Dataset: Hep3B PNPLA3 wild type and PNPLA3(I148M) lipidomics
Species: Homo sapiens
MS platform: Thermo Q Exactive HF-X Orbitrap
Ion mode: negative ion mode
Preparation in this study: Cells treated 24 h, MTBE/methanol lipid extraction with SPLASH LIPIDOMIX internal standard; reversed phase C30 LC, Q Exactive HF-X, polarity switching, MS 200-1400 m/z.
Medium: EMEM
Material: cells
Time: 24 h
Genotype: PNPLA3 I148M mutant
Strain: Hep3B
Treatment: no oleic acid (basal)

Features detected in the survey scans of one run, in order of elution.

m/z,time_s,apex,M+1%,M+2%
1611.9652,1177,5.4e4,-,-
1517.9637,1177,5.2e4,81,-
761.6049,1177,4.0e4,-,-
1585.9502,1177,3.8e4,93,-
726.5031,1178,6.4e4,76,-
713.4951,1180,5.4e4,-,-
214.4876,1181,7.2e4,-,-
848.7718,1182,1.6e5,58,-
249.0359,1182,7.8e4,-,-
1481.0288,1182,6.2e4,70,-
239.1288,1182,4.0e4,-,-
248.8852,1183,9.9e4,-,-
229.9054,1183,7.7e4,-,-
1415.9953,1183,6.3e4,110,47
723.6863,1183,4.7e4,-,-
674.9347,1183,3.8e4,-,-
1389.9783,1184,6.0e4,55,-
248.9845,1184,3.8e4,-,-
1442.0104,1185,9.4e4,-,-
650.8683,1185,3.4e4,-,-
248.9762,1186,6.8e4,-,-
229.1442,1186,3.5e4,-,-
248.8891,1187,1.0e5,-,-
625.5775,1188,3.9e4,64,-
1443.0129,1189,6.4e4,69,-
1468.0257,1189,3.9e4,77,-
1294.1253,1189,1.0e5,89,45
265.1479,1189,3.9e4,-,-
1400.9639,1190,3.5e4,-,-
651.6299,1191,3.9e4,-,-
248.8923,1193,4.3e4,-,-
1017.8379,1193,3.5e4,-,-
724.8734,1194,4.1e4,-,-
581.1381,1195,4.3e4,-,-
330.0361,1195,3.6e4,-,-
1494.9658,1196,3.8e4,-,-
249.0360,1196,1.0e5,-,-
213.9105,1196,4.9e4,-,-
594.5915,1197,8.4e4,-,-
604.8720,1197,4.5e4,-,-
1377.9801,1198,1.3e5,89,39
1457.0292,1198,1.2e5,-,-
668.6269,1198,4.7e4,-,-
1493.9648,1198,4.0e4,-,-
248.8881,1199,1.5e5,-,-
248.9406,1199,7.1e4,-,-
248.9844,1199,6.8e4,-,-
308.9161,1199,5.9e4,-,-
376.9036,1199,5.1e4,-,-
368.8897,1199,4.4e4,-,-
418.9594,1199,3.6e4,-,-
430.0690,1200,9.5e4,-,-
1407.0051,1200,7.3e4,-,-
221.1544,1200,5.7e4,-,-
488.8934,1200,5.0e4,-,-
850.7873,1200,4.0e4,-,-
588.8977,1201,1.3e5,-,-
214.4898,1201,8.5e4,-,-
249.0286,1201,7.2e4,-,-
608.6073,1201,6.8e4,-,-
373.0494,1201,5.3e4,-,-
542.4862,1201,4.6e4,-,-
645.1506,1201,4.2e4,-,-
637.5901,1201,4.1e4,-,-
398.3722,1201,3.9e4,-,-
257.1761,1201,3.5e4,-,-
1458.0319,1202,6.6e4,53,-
624.8685,1202,4.2e4,-,-
724.8732,1202,4.1e4,-,-
540.9050,1202,3.8e4,-,-
769.5704,1204,4.0e4,-,-
678.6856,1204,3.5e4,-,-
814.6012,1204,1.9e5,-,-
859.5877,1204,1.5e5,-,-
839.6187,1204,4.4e4,74,-
742.6325,1204,4.2e4,-,-
1096.8564,1204,3.7e4,-,-
797.6025,1205,2.1e5,53,12
843.5925,1205,5.2e4,-,-
692.8562,1205,3.9e4,-,-
593.5880,1206,1.8e5,-,-
275.0764,1206,3.8e4,-,-
672.8598,1208,4.3e4,-,-
650.8682,1208,3.8e4,-,-
1418.0095,1209,5.2e4,115,-
606.9479,1209,4.4e4,-,-
469.9129,1209,3.7e4,-,-
578.8691,1210,5.4e4,-,-
572.9245,1210,5.2e4,-,-
364.8799,1210,5.2e4,-,-
556.8808,1210,5.0e4,-,-
436.8768,1210,4.5e4,-,-
248.7136,1210,4.3e4,-,-
600.9301,1210,3.4e4,-,-
521.9131,1211,2.3e5,-,-
656.8855,1211,1.4e5,-,-
248.8917,1211,1.2e5,-,-
584.5332,1211,1.1e5,-,-
622.6228,1211,8.1e4,-,-
510.8812,1211,6.1e4,-,-
